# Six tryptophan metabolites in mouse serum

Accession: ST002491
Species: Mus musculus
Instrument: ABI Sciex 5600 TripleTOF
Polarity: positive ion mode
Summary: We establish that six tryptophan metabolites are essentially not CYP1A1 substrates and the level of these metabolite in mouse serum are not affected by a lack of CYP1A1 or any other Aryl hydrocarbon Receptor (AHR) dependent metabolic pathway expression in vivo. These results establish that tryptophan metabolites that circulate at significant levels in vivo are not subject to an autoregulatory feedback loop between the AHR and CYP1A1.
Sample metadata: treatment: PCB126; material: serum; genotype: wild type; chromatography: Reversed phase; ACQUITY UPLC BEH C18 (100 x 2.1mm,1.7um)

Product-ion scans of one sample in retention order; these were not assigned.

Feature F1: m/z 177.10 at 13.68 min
57.934(17);
65.036(22);
77.037(24);
91.053(36);
93.069(32);
94.894(16);
94.901(75);
95.085(21);
98.960(27);
98.969(16);
115.053(18);
128.061(19);
129.075(25);
135.922(68);
135.932(16);
149.021(100);
159.080(7);
159.122(14)

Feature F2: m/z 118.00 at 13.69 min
55.937(10);
58.065(100);
59.074(26);
59.930(13);
61.926(7);
72.938(9);
76.932(16)

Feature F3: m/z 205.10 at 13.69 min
67.050(4);
79.052(5);
117.964(7);
121.027(3);
123.079(100);
145.102(6);
149.019(5)

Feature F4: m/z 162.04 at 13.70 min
57.935(15);
70.064(17);
73.028(100);
98.965(11);
116.073(94);
130.062(13);
132.080(16);
144.070(10);
145.090(3);
147.085(13)

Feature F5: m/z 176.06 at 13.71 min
92.938(76);
93.899(77);
160.116(100)

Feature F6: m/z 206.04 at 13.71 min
73.026(51);
123.074(33);
124.086(100)

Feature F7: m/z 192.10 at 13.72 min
91.057(100)

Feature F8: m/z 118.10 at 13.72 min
55.934(23);
58.065(100);
59.072(26);
59.930(24);
61.926(11);
63.926(2);
72.938(20);
76.933(14)

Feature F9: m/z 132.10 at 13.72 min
61.927(17);
62.928(100);
67.931(5);
71.926(5);
72.936(5);
90.902(15);
92.059(12);
103.953(22);
103.968(3)

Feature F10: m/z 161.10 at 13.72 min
77.038(69);
105.070(37);
115.056(78);
119.086(40);
131.062(28);
133.064(70);
133.101(28);
146.085(59);
161.102(100)

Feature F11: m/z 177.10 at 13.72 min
55.932(23);
79.051(13);
91.050(29);
94.898(20);
101.057(10);
107.088(36);
115.056(43);
121.037(11);
121.102(17);
135.117(18);
149.026(100)

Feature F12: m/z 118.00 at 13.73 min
55.937(7);
58.064(100);
59.072(25);
59.080(6);
59.929(14);
61.927(18);
71.931(7);
72.937(15);
76.931(37);
84.944(2)

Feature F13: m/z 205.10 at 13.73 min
55.055(6);
67.053(7);
77.039(6);
123.079(100);
131.064(8);
149.018(32);
159.110(13);
187.155(9)

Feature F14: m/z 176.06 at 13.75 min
131.075(94);
132.082(94);
149.116(100)

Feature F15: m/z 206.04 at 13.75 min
123.080(42);
124.084(100)

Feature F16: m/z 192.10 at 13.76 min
130.073(100)

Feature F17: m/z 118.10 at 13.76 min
58.065(100);
59.072(18);
59.927(19);
61.927(6);
71.928(10);
72.935(17);
76.932(12);
76.936(2)

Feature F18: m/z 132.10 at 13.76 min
61.928(9);
62.929(100);
102.950(19);
103.953(27)

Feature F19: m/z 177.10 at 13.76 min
77.034(20);
91.058(22);
93.032(22);
94.899(86);
121.101(38);
135.079(67);
135.926(94);
149.019(100);
149.036(42);
159.068(15)

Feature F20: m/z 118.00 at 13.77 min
55.935(10);
58.064(100);
59.073(47);
59.931(26);
61.928(12);
72.934(8);
76.929(4);
76.935(12);
89.938(2)

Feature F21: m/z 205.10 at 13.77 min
67.054(2);
93.068(5);
123.081(100);
143.089(3);
145.095(6);
149.019(7);
187.154(5);
205.103(6)

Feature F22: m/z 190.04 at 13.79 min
120.088(90);
148.897(100);
157.095(51)

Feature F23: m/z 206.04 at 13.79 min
123.081(23);
124.085(100)

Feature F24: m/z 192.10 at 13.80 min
192.127(100);
192.172(33)

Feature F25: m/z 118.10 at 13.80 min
55.933(6);
58.066(100);
59.072(21);
59.925(2);
59.931(12);
71.928(5);
72.932(3);
72.938(16);
76.932(22)

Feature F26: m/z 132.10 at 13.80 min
55.933(4);
61.925(16);
62.929(100);
86.093(14);
90.903(14);
92.064(19);
103.956(15);
116.068(21);
132.099(17)

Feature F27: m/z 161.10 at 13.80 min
57.932(44);
79.056(31);
84.955(43);
91.054(99);
105.061(24);
115.052(74);
117.077(38);
118.044(50);
118.068(56);
131.054(53);
133.064(100);
145.078(56);
146.085(86);
161.098(73)

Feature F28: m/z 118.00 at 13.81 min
55.935(7);
58.064(100);
59.074(29);
59.932(15);
61.928(4);
71.931(7);
72.939(7);
76.933(9);
83.926(8);
89.938(14)

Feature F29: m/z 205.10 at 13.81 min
67.057(2);
91.055(9);
105.075(4);
123.081(100);
149.020(3);
187.110(8)

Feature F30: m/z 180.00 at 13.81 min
108.085(100)
